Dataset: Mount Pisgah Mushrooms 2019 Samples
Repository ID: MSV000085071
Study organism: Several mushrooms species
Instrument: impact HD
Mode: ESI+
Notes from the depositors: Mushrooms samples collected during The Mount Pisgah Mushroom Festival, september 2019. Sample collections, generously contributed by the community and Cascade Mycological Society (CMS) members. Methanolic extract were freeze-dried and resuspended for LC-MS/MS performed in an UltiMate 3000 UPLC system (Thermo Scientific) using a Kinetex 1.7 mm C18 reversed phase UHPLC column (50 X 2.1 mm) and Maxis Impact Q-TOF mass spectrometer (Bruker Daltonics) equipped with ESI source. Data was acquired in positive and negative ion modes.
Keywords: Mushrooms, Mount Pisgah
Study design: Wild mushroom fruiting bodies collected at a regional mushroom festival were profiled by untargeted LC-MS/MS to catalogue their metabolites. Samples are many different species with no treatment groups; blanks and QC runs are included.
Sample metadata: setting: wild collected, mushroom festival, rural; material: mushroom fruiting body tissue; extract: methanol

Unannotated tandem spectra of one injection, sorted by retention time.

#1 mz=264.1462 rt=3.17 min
150.0703 | 100
123.0205 | 99
147.0220 | 48
119.0256 | 37
165.0351 | 36
95.0228 | 23
135.0454 | 14
91.0271 | 12
121.0411 | 9
151.0727 | 8
103.0285 | 8
124.0238 | 6
137.0378 | 4

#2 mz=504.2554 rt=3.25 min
486.2412 | 100
504.2571 | 66
436.1525 | 36
502.2366 | 28
487.2500 | 25
440.2376 | 18
458.2462 | 17
461.2144 | 15
149.1119 | 10
468.2342 | 9
488.2617 | 9
418.1461 | 8
130.0273 | 8
484.2263 | 7
476.2612 | 7
374.2280 | 7
86.0341 | 6
135.0938 | 6
295.0700 | 6
132.0437 | 5
501.2138 | 5
183.0977 | 5
444.2266 | 5
140.0509 | 5
437.1597 | 5
396.2431 | 5
459.2493 | 5
483.1941 | 5
175.0941 | 5
370.2294 | 5
442.2495 | 4
488.1855 | 4
489.2562 | 4
443.2108 | 4
137.0747 | 4
422.2240 | 4

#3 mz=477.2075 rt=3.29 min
275.0713 | 100
257.0569 | 91
460.2633 | 79
239.0446 | 66
275.1502 | 56
223.0773 | 40
442.2563 | 35
477.2115 | 34
474.2838 | 28
245.0634 | 22
277.1269 | 21
439.1582 | 20
186.0569 | 19
277.0890 | 16
171.0598 | 16
276.0764 | 15
424.2389 | 15
475.2186 | 15
281.1207 | 14
443.2550 | 13
461.2250 | 13
279.1781 | 13
240.0481 | 12
450.2708 | 11
105.0438 | 11
181.0816 | 11
123.0563 | 11
86.0690 | 11
221.0367 | 10
97.0378 | 10
123.0184 | 10
137.0761 | 10
197.0759 | 9
379.1808 | 9
267.1171 | 9
279.1140 | 9

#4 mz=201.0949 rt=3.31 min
95.0592 | 100
91.0276 | 25
93.0430 | 24
185.0295 | 18
109.0765 | 16
81.0419 | 14
167.0179 | 14
67.0247 | 9
119.0621 | 9
137.0729 | 8
168.9983 | 5
138.0201 | 5
96.0617 | 5
71.0202 | 5
95.0231 | 4
77.0108 | 4
171.0128 | 4

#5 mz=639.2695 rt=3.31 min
439.1584 | 100
275.0677 | 76
257.0562 | 56
239.0441 | 29
440.1615 | 22
276.0713 | 10
441.1653 | 5
258.0582 | 5

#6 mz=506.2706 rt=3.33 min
488.2602 | 100
486.2452 | 34
489.2651 | 29
506.2708 | 19
504.2552 | 12
487.2473 | 10
131.0103 | 9
252.0735 | 7
490.2638 | 7
234.0627 | 6
440.2370 | 6
149.1104 | 6
458.2514 | 5
470.2466 | 5

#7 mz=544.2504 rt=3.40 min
544.2485 | 100
542.2378 | 77
528.2557 | 26
541.2491 | 10
185.0774 | 9
135.0584 | 8
294.0851 | 8
498.3395 | 7
510.2353 | 7
541.2995 | 7
111.0182 | 7
140.0468 | 7
498.2536 | 6
443.1901 | 6
199.1310 | 6
528.3374 | 6
399.1848 | 6
145.0238 | 6
121.0409 | 6
209.0556 | 6
259.0773 | 6
145.0807 | 5
277.0833 | 5
486.2279 | 5
285.1290 | 5
462.1686 | 5
466.2270 | 5
500.2552 | 5
501.2046 | 5
249.1019 | 5
487.2451 | 5

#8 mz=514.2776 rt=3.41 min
514.2766 | 100
294.0855 | 36
512.2626 | 14
295.0890 | 4
308.1040 | 3
266.0907 | 3
428.2385 | 2
354.2346 | 2
122.0371 | 2
150.0334 | 2
187.1285 | 2

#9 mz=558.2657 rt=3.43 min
558.2653 | 100
519.2493 | 8
313.1177 | 8
541.2511 | 5
468.2322 | 4
556.2772 | 3
194.0671 | 3
105.0447 | 3
310.0838 | 3
517.1996 | 3
516.2195 | 3
522.2029 | 3
440.2372 | 3
292.0859 | 2
456.1943 | 2
517.2498 | 2
418.2177 | 2

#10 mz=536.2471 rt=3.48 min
284.0651 | 100
536.2480 | 85
286.0810 | 67
268.0673 | 35
518.2365 | 32
233.1366 | 26
500.2213 | 25
533.2306 | 25
533.2896 | 22
417.2215 | 21
534.2651 | 21
128.0478 | 20
285.0673 | 20
156.0452 | 19
222.0593 | 19
504.2587 | 17
287.0867 | 16
132.0432 | 15
238.0573 | 15
168.0460 | 14
501.2189 | 13
266.0516 | 12
269.0710 | 12
522.2642 | 11
474.2401 | 11
317.1622 | 11
459.2255 | 11
516.2207 | 10
144.0440 | 10
388.1993 | 10
215.1227 | 9
426.2255 | 9
367.1931 | 9
159.0607 | 9
418.2296 | 9
311.1976 | 8

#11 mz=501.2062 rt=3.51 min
501.2052 | 100
486.2433 | 26
488.2596 | 13
484.2283 | 8
426.2210 | 7
498.2814 | 7
458.2522 | 6
483.2031 | 6
398.2299 | 5
487.2462 | 5
295.1489 | 4
250.1071 | 4
311.1115 | 4
362.2092 | 4
376.2265 | 4
282.1406 | 4
466.2229 | 4
444.2432 | 3
257.0935 | 3
338.1540 | 3
499.2447 | 3
218.0670 | 3
207.1062 | 3
192.0520 | 3
380.2127 | 3
459.2515 | 3
482.2147 | 3
440.2527 | 3
287.1210 | 3
225.1099 | 3
163.0929 | 3
299.1124 | 3
183.0974 | 3
233.1320 | 3
243.1210 | 3
159.0234 | 3

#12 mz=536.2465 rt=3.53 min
534.3030 | 100
474.2799 | 23
475.2867 | 12
396.2085 | 11
536.2431 | 7
534.2386 | 7
132.0435 | 7
533.2993 | 6
153.1053 | 6
414.2215 | 5
516.2853 | 5
520.2564 | 5
518.2344 | 5
518.2814 | 4

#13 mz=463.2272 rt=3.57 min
444.2710 | 100
136.0395 | 79
463.2274 | 69
461.2090 | 56
97.0379 | 39
348.2069 | 33
330.1982 | 31
460.1880 | 25
460.2685 | 21
445.2718 | 18
131.0616 | 18
137.0248 | 17
255.1200 | 15
407.1820 | 14
143.0639 | 13
217.1055 | 12
223.0954 | 12
121.0780 | 12
157.0785 | 11
209.1107 | 11
446.2798 | 11
119.0609 | 10
161.0401 | 10
123.0184 | 10
271.0767 | 10
205.0707 | 9
313.1379 | 9
358.2325 | 9
295.1178 | 9
449.2492 | 9
97.0744 | 9
291.1218 | 9
445.2186 | 9
197.0808 | 9
199.1316 | 9
289.0841 | 9

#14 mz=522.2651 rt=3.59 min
504.2556 | 100
432.1945 | 32
505.2594 | 30
522.2672 | 19
520.2487 | 18
502.2404 | 11
131.0113 | 11
519.2172 | 11
433.1999 | 8
400.2419 | 8
506.2641 | 8
503.2415 | 7
476.2585 | 7
126.0312 | 6
485.2092 | 6
458.2438 | 6
484.2317 | 5
486.2428 | 5
401.2483 | 5
390.1790 | 4
252.0744 | 4
132.0418 | 4
474.2437 | 4

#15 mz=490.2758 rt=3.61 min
490.2749 | 100
472.2613 | 6
487.2344 | 5
488.1920 | 5
121.0770 | 5
488.2411 | 4
474.2425 | 4
408.2424 | 3
231.1240 | 3
251.1098 | 3
430.2176 | 3
426.2583 | 3
131.0635 | 3
203.0857 | 3
474.2818 | 3
132.0426 | 3
95.0590 | 2
452.2412 | 2
462.2869 | 2
113.0349 | 2
143.0657 | 2
332.1553 | 2
470.2070 | 2
384.2421 | 2
145.0429 | 2
398.2250 | 2
155.0645 | 2
175.0927 | 2
389.1535 | 2
473.2684 | 2
470.2538 | 2
183.0975 | 2
476.2576 | 2
199.0933 | 2
452.3091 | 2
233.1387 | 2

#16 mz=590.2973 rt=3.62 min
587.2655 | 100
590.2936 | 87
588.2749 | 34
485.2322 | 16
484.2278 | 14
418.2542 | 12
546.2521 | 11
456.2266 | 10
438.2137 | 10
303.1205 | 9
569.2225 | 8
530.2552 | 7
390.2545 | 7
498.2151 | 7
512.2577 | 7
327.1412 | 6
398.2288 | 6
549.2012 | 6
527.2208 | 6
398.1808 | 6
491.2522 | 6
211.0986 | 6
309.0927 | 5
268.0653 | 5
565.1858 | 5
547.2582 | 5
387.1379 | 5
565.2323 | 5
215.0878 | 5
251.0873 | 5
419.2485 | 5
425.2110 | 5
523.2606 | 5
587.1938 | 5
123.0153 | 5
572.3076 | 5

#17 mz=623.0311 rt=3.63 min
623.0312 | 100
540.0043 | 91
477.9842 | 32
558.0151 | 28
393.9638 | 18
455.9820 | 17
475.9883 | 17
415.9645 | 13
413.9716 | 12
541.0064 | 11
331.9423 | 9
351.9514 | 8
289.9325 | 6
269.9230 | 6
457.9790 | 5
291.9274 | 5
287.9341 | 4
329.9490 | 4
620.2881 | 4
478.9843 | 4
245.9228 | 4

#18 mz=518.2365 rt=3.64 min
268.0683 | 100
269.0718 | 19
516.2216 | 11
516.3267 | 6
515.1906 | 6
515.2805 | 5
487.1840 | 5
502.2383 | 5
250.0609 | 4

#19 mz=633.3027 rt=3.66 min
459.1958 | 100
441.1866 | 53
633.3012 | 35
427.1686 | 30
460.2011 | 29
489.2076 | 23
233.1389 | 21
457.1848 | 20
249.1326 | 17
239.0397 | 16
442.1887 | 15
559.2634 | 13
261.1353 | 12
231.1233 | 10
428.1765 | 10
458.1838 | 9
381.1611 | 8
413.1883 | 7
207.0114 | 7
181.0327 | 7
263.1503 | 7
215.1259 | 7
169.0292 | 7
541.2515 | 7
560.2618 | 6
415.2074 | 6
443.2025 | 5
471.1949 | 5
234.1406 | 5
243.1235 | 5
461.2035 | 5
193.0328 | 5
490.2099 | 5
383.1775 | 5
423.1735 | 5
262.1407 | 4

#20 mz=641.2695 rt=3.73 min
641.2672 | 100
623.2537 | 18
624.2606 | 10
443.1923 | 7
535.2391 | 6
605.2489 | 5
638.3354 | 5
597.2837 | 5
525.2482 | 4
639.3339 | 4
581.2443 | 4
267.0852 | 4
639.4050 | 4
433.2167 | 4
285.0709 | 4
415.2115 | 3
539.1866 | 3
361.1696 | 3
363.2521 | 3
528.2577 | 3
638.2925 | 3
229.1474 | 3
625.2672 | 3
183.0968 | 3
403.1797 | 3
545.2294 | 3
602.2733 | 3
184.0548 | 3
593.3359 | 3
284.0555 | 3
557.2391 | 3
453.2292 | 3
597.1912 | 3
582.2718 | 3
140.0467 | 3
581.2150 | 3

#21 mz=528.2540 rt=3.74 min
528.2531 | 100
485.2113 | 67
486.2115 | 18
526.2366 | 7
452.2379 | 7
282.0490 | 5
487.2262 | 5
514.2831 | 4
374.2626 | 4
240.0329 | 3
482.2513 | 3
512.2618 | 3
526.2878 | 3

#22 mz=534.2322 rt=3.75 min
532.2885 | 100
284.0646 | 50
282.0502 | 38
498.2110 | 30
249.1340 | 27
499.2070 | 17
514.2724 | 17
231.1233 | 16
178.0310 | 15
206.0269 | 14
438.1829 | 13
145.0786 | 13
233.1384 | 12
515.2811 | 12
294.0853 | 11
531.2818 | 10
285.0671 | 10
531.3580 | 10
472.2652 | 10
518.2327 | 9
412.2092 | 9
215.1268 | 8
516.2575 | 8
162.0379 | 8
500.2161 | 8
532.3629 | 7
224.0379 | 7
163.0530 | 7
473.2747 | 7
159.0968 | 7
440.1994 | 7
470.2125 | 6
166.0274 | 6
137.0361 | 6
370.2290 | 6
156.0440 | 6

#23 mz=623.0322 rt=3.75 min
623.0320 | 100
540.0031 | 78
477.9853 | 30
558.0156 | 20
475.9872 | 16
393.9627 | 15
455.9834 | 14
413.9707 | 11
415.9647 | 9
541.0074 | 8
331.9441 | 7
351.9512 | 5
457.9792 | 4
289.9335 | 4
353.9477 | 4
478.9830 | 4

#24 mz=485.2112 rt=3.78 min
472.2631 | 100
485.2114 | 18
131.0105 | 12
470.2485 | 11
252.0748 | 9
234.0579 | 7
426.2242 | 5
454.2565 | 5
148.0530 | 5
444.2735 | 5
123.0209 | 4
442.2512 | 4

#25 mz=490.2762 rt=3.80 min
472.2650 | 100
473.2686 | 34
490.2742 | 15
488.2592 | 14
131.0108 | 9
234.0604 | 7
252.0714 | 6
474.2698 | 5
148.0539 | 4
444.2679 | 4

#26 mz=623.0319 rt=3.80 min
623.0312 | 100
540.0031 | 84
477.9857 | 24
558.0148 | 22
393.9639 | 17
455.9814 | 16
475.9875 | 16
620.2680 | 12
584.2464 | 11
415.9662 | 11
370.1043 | 10
413.9723 | 9
541.0057 | 8
331.9432 | 8
457.9779 | 6
351.9503 | 6
621.2733 | 5
198.0576 | 5
585.2487 | 5
289.9337 | 5

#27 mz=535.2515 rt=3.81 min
532.2890 | 100
533.2875 | 92
520.2912 | 45
387.1997 | 41
472.2625 | 26
488.2639 | 23
514.2768 | 19
369.1913 | 19
457.2199 | 18
145.0780 | 18
518.2371 | 17
532.3605 | 17
187.0552 | 16
489.2691 | 16
159.0951 | 15
428.2299 | 15
177.0358 | 14
515.2882 | 14
211.0944 | 13
458.2188 | 13
473.2728 | 13
325.1664 | 13
353.2174 | 13
153.1078 | 13
171.0975 | 13
402.2261 | 12
397.1946 | 12
99.0556 | 12
187.1007 | 12
443.1969 | 12
299.1157 | 12
388.2073 | 11
281.1435 | 11
294.0899 | 11
410.2415 | 11
503.2278 | 11

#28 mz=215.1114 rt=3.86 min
95.0590 | 100
109.0764 | 41
93.0433 | 36
137.0734 | 31
91.0272 | 25
119.0619 | 19
67.0247 | 16
81.0425 | 8
85.0375 | 8
79.0261 | 8
96.0622 | 7
77.0105 | 5
95.0214 | 5
105.0445 | 4

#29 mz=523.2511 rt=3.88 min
523.2487 | 100
486.2492 | 33
487.2376 | 20
381.1952 | 19
211.0954 | 18
521.2268 | 17
245.1043 | 15
143.0832 | 15
520.2523 | 15
199.1285 | 15
503.2236 | 15
133.0780 | 14
277.1053 | 14
175.0582 | 14
175.0912 | 14
505.2521 | 13
427.2059 | 13
241.1071 | 13
469.2169 | 12
165.0359 | 12
480.3186 | 12
203.0907 | 11
397.1912 | 11
131.0101 | 11
171.0943 | 11
227.0922 | 11
145.0807 | 11
169.0819 | 11
415.2231 | 11
414.2180 | 11
159.0962 | 10
161.0769 | 10
483.1926 | 10
127.0528 | 10
231.1574 | 10
183.1026 | 9

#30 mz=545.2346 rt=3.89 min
545.2336 | 100
527.2234 | 95
543.3017 | 32
528.2219 | 31
454.1425 | 22
543.2297 | 21
530.2687 | 19
542.2308 | 19
532.2871 | 16
504.2584 | 16
503.2563 | 15
515.1829 | 14
526.2343 | 13
498.2414 | 12
500.2607 | 11
525.2853 | 10
512.2686 | 10
486.2465 | 10
468.2298 | 10
529.2131 | 9
471.2249 | 8
217.1397 | 8
499.2436 | 8
507.2665 | 8
408.2073 | 8
542.2712 | 8
171.0949 | 7
130.9780 | 7
149.1105 | 7
482.2164 | 7
514.2338 | 7
396.2447 | 7
489.1760 | 7
179.0847 | 7
269.1092 | 6
514.2761 | 6

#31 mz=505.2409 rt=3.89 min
486.2440 | 100
468.2326 | 47
450.2227 | 34
462.2133 | 27
487.2464 | 26
461.2108 | 26
422.2254 | 22
458.2495 | 22
440.2379 | 20
488.2560 | 18
394.2305 | 17
469.2389 | 16
135.0953 | 14
412.2421 | 13
154.0299 | 13
419.1630 | 12
443.2003 | 12
490.2794 | 12
206.0630 | 11
159.0583 | 11
148.0208 | 11
218.0287 | 10
173.1124 | 10
376.2259 | 10
420.2078 | 9
446.2083 | 9
444.1991 | 9
423.2295 | 8
130.0276 | 8
503.2305 | 8
133.0797 | 8
503.2634 | 8
109.0753 | 8
149.1110 | 8
145.0783 | 8
211.0940 | 7

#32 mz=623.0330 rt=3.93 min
623.0312 | 100
540.0048 | 71
477.9848 | 29
558.0145 | 24
393.9627 | 15
455.9838 | 15
475.9906 | 14
415.9652 | 10
541.0063 | 9
413.9700 | 9
331.9435 | 7
351.9492 | 6
269.9231 | 4
457.9798 | 4
329.9504 | 4

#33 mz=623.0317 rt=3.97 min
623.0326 | 100
540.0034 | 71
477.9857 | 28
558.0144 | 23
393.9634 | 15
455.9848 | 15
475.9915 | 12
413.9712 | 12
415.9674 | 10
541.0089 | 10
331.9435 | 8
289.9314 | 7
395.9590 | 4
351.9481 | 4
353.2229 | 4
287.9388 | 4
353.9490 | 4
457.9760 | 4

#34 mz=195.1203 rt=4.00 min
165.0351 | 100
109.0400 | 12
135.0202 | 10
79.0253 | 9
81.0436 | 8
91.0274 | 8
105.0435 | 6
93.0434 | 6
133.0784 | 5
166.0379 | 4
135.0912 | 4
111.0556 | 4

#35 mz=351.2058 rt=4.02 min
351.2055 | 100
349.1888 | 13
157.0797 | 11
105.0454 | 9
333.1623 | 8
147.0597 | 7
238.1211 | 7
237.1449 | 6
136.0378 | 5
165.0724 | 5
191.0425 | 5
249.0717 | 5
285.0998 | 5
286.0942 | 4
173.1127 | 4
261.1358 | 4
267.0799 | 4
98.9493 | 4
194.1303 | 4
279.0755 | 4
320.2094 | 4
195.0870 | 4
293.1663 | 4
121.0781 | 4

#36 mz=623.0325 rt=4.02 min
623.0311 | 100
540.0036 | 79
477.9845 | 38
558.0159 | 24
393.9651 | 20
475.9883 | 19
455.9822 | 11
413.9689 | 11
415.9660 | 11
541.0076 | 10
331.9435 | 8
351.9497 | 6
289.9317 | 6
457.9745 | 5

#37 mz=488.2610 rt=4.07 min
470.2490 | 100
471.2520 | 34
488.2588 | 14
131.0110 | 11
252.0726 | 10
234.0600 | 8
472.2530 | 6
442.2527 | 6
486.2443 | 5
148.0546 | 5

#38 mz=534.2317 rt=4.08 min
184.0546 | 100
532.2864 | 71
514.2774 | 27
294.0885 | 21
472.2627 | 14
426.2552 | 13
454.2504 | 9
515.2786 | 7
224.0736 | 7
531.2765 | 7
444.2690 | 7
174.0566 | 6
518.2711 | 6
531.3599 | 6
156.0439 | 6
252.0698 | 5
534.2312 | 5
370.2294 | 5
516.2857 | 5
486.2396 | 4
236.0764 | 4
114.0305 | 4

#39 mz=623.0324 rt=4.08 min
623.0309 | 100
540.0032 | 77
477.9859 | 31
558.0137 | 23
475.9896 | 16
393.9627 | 14
455.9824 | 14
415.9680 | 11
413.9698 | 10
541.0043 | 9
331.9460 | 8
351.9527 | 6
353.9454 | 5
457.9736 | 5
352.9361 | 4

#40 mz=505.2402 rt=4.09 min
505.2432 | 100
363.1879 | 41
211.0948 | 37
239.0923 | 36
381.1967 | 32
277.1101 | 28
469.2163 | 27
183.0983 | 27
297.1720 | 26
487.2292 | 25
169.0820 | 25
157.0812 | 21
391.1855 | 21
295.1230 | 21
325.1713 | 21
323.1172 | 20
409.1919 | 19
486.2475 | 19
213.1109 | 19
145.0793 | 17
265.1088 | 16
502.2426 | 16
237.1138 | 16
171.0973 | 16
195.0987 | 16
305.1025 | 15
209.0793 | 15
163.0182 | 14
159.0954 | 14
127.0883 | 14
223.0938 | 14
143.0632 | 13
249.1116 | 13
189.1451 | 13
451.2108 | 13
255.1246 | 12
